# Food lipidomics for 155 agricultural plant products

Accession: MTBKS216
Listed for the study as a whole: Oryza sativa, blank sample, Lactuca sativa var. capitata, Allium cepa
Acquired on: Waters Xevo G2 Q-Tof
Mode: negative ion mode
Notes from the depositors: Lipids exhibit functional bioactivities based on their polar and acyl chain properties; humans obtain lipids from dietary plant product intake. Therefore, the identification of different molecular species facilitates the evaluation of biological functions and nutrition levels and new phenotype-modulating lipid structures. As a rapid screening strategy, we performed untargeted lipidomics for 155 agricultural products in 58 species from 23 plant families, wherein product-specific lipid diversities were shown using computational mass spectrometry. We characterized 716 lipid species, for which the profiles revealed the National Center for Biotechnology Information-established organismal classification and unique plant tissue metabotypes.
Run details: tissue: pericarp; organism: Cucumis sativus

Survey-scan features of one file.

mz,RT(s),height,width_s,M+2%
197.811,7,8.1e2,7,-
176.846,13,9.6e2,2,-
158.977,13,7.7e2,9,-
225.062,14,9.7e2,4,-
181.073,15,1.1e3,3,-
341.111,15,2.3e3,5,-
161.047,15,1.3e3,4,-
491.121,15,8.3e2,2,-
131.037,15,8.2e2,5,-
113.026,15,3.0e3,4,-
180.066,15,1.2e3,4,-
179.057,16,5.3e3,4,-
128.960,16,1.7e3,2,-
219.052,16,1.2e3,4,-
164.073,16,1.7e3,5,-
130.088,16,1.2e3,3,-
101.025,17,2.2e3,4,-
143.036,17,2.1e3,5,-
111.008,17,7.9e2,5,-
145.014,17,7.6e2,5,-
173.010,18,1.2e4,4,-
142.999,18,7.9e3,4,-
145.062,18,4.7e3,5,-
112.989,18,3.3e3,5,-
347.028,18,1.7e3,3,-
129.021,18,1.3e3,4,-
218.105,18,1.0e3,2,-
127.053,18,1.0e3,5,-
367.105,18,1.5e3,3,-
477.106,18,1.4e3,6,-
180.841,20,1.1e3,5,-
178.843,20,2.0e3,7,-
176.844,20,1.4e3,6,-
226.998,20,9.8e2,1,-
145.066,20,7.6e2,1,-
507.212,22,7.6e2,5,-
171.102,23,8.9e2,4,-
134.865,24,9.7e2,2,-
134.868,24,7.7e2,3,-
180.924,25,9.2e2,2,-
176.847,26,1.0e3,1,-
219.847,29,1.1e3,2,-
195.811,32,7.6e2,4,-
221.844,35,1.0e3,4,-
176.845,36,9.6e2,10,-
197.809,37,9.0e2,3,-
176.843,40,9.3e2,4,-
180.838,40,7.5e2,3,-
309.208,41,9.5e2,10,-
255.827,43,8.4e2,2,-
195.813,49,1.0e3,1,-
176.845,53,1.1e3,8,-
180.841,58,8.0e2,2,-
176.842,59,9.5e2,4,-
219.846,61,1.7e3,52,-
109.041,65,8.8e2,4,-
197.810,66,9.4e2,10,-
221.844,71,1.0e3,14,-
176.844,72,1.2e3,11,-
221.842,73,7.9e2,5,-
199.805,73,8.4e2,1,-
293.214,74,1.3e3,6,-
176.841,77,8.8e2,2,-
311.170,78,4.0e3,7,-
721.373,78,9.0e2,7,-
312.173,79,8.7e2,4,-
221.845,80,1.1e3,10,-
562.317,80,1.4e3,7,-
197.810,80,9.0e2,3,-
195.814,80,9.2e2,3,-
176.842,81,8.5e2,4,-
312.177,81,8.1e2,1,-
474.265,82,1.6e3,10,-
197.807,83,8.3e2,2,-
176.845,83,9.8e2,5,-
100.934,85,9.2e2,13,-
197.810,85,8.8e2,3,-
257.819,85,7.8e2,9,-
180.840,89,8.1e2,3,-
513.310,91,1.5e3,5,-
576.305,91,1.3e3,4,-
549.286,91,1.3e3,4,32
559.316,92,6.8e3,5,10
325.185,94,6.4e3,5,-
197.809,94,1.3e3,13,-
176.843,97,1.0e3,7,-
255.825,97,9.1e2,7,-
564.333,97,1.3e3,5,-
483.278,97,7.7e2,2,21
219.849,98,1.2e3,5,-
476.284,98,1.3e3,2,-
476.281,100,1.7e3,3,-
176.841,100,7.7e2,2,-
221.839,101,8.8e2,3,-
255.822,103,9.0e2,4,-
176.844,104,9.5e2,13,-
564.337,104,9.2e2,4,-
180.840,106,8.9e2,17,-
219.846,106,1.5e3,17,-
221.843,107,9.9e2,6,-
340.204,108,1.4e3,3,-
178.841,108,1.2e3,2,-
339.201,108,5.7e3,4,-
485.284,110,1.4e4,4,6
219.844,113,1.2e3,5,-
176.842,114,9.8e2,6,-
540.334,116,1.4e3,5,-
453.281,117,1.2e3,3,-
197.808,117,1.0e3,24,-
452.280,118,4.4e3,4,-
195.810,118,9.5e2,12,-
197.810,119,8.9e2,3,-
219.847,120,1.3e3,5,-
219.843,122,1.1e3,2,-
199.805,122,8.0e2,3,-
109.041,125,8.5e2,5,-
257.821,127,1.1e3,5,-
837.503,129,1.0e3,2,-
627.361,130,8.6e2,3,-
610.376,131,7.7e3,5,7
493.297,131,6.7e3,4,6
176.847,135,1.0e3,3,-
221.845,135,9.7e2,22,-
180.842,136,9.1e2,16,-
195.813,137,1.2e3,18,-
197.810,139,1.3e3,14,-
197.811,142,1.2e3,3,-
257.822,143,8.9e2,12,-
377.146,144,1.0e3,4,-
277.219,145,1.7e4,3,-
440.061,145,8.4e2,3,-
378.155,145,8.4e2,3,-
278.221,145,2.6e3,4,-
219.847,145,1.4e3,19,-
221.845,145,7.7e2,4,-
645.420,148,2.3e3,4,-
176.844,149,1.4e3,15,-
636.424,150,9.1e2,2,-
221.843,152,8.6e2,6,-
219.844,152,1.1e3,3,-
219.848,154,9.8e2,7,-
635.398,154,8.8e2,1,-
109.040,155,7.8e2,7,-
646.424,155,8.2e2,3,-
195.814,157,8.5e2,2,-
784.475,158,8.7e2,2,-
219.845,161,9.8e2,9,-
158.978,161,9.2e2,3,-
279.234,162,5.9e3,3,4
1013.567,163,1.5e3,4,29
968.576,163,1.3e3,3,-
967.570,164,1.8e3,5,-
195.812,166,1.1e3,10,-
848.514,167,9.0e2,3,-
848.502,168,1.1e3,2,-
847.495,168,1.2e3,4,-
760.482,168,1.6e3,4,23
197.809,170,1.3e3,26,-
109.039,172,1.0e3,4,-
195.814,172,8.9e2,1,-
944.591,173,1.4e3,4,-
100.934,174,2.0e3,8,-
255.235,174,8.3e3,3,-
856.537,174,6.1e3,4,15
355.161,174,1.7e3,3,-
219.846,174,1.0e3,10,-
840.540,175,9.5e2,3,-
158.976,176,1.3e3,11,-
836.531,177,1.4e3,4,-
825.493,177,9.1e2,3,-
851.520,177,5.0e3,4,20
868.509,177,2.6e3,4,19
840.546,177,9.0e2,2,-
841.494,178,2.9e3,3,-
787.497,178,1.3e3,2,-
176.844,178,9.4e2,12,-
835.524,178,2.3e3,4,-
965.501,178,9.8e2,4,-
805.514,178,2.9e3,3,13
853.517,178,9.8e2,3,-
787.509,178,8.9e2,2,-
869.506,180,9.2e2,2,-
617.411,180,1.5e3,4,-
281.251,180,1.0e3,3,-
109.042,180,8.4e2,7,-
219.849,182,1.1e3,2,-
870.552,184,1.3e3,3,-
947.611,184,8.4e2,2,-
858.555,186,8.6e3,4,14
842.564,187,8.4e2,6,26
619.425,189,1.3e4,4,9
609.399,189,3.2e3,4,48
734.483,189,2.5e3,3,18
744.485,190,8.6e2,5,-
197.807,191,1.3e3,3,-
922.599,192,8.4e2,2,-
195.813,192,7.8e2,6,-
937.422,192,1.1e3,3,-
837.488,193,9.3e4,4,21
935.452,193,1.1e3,4,-
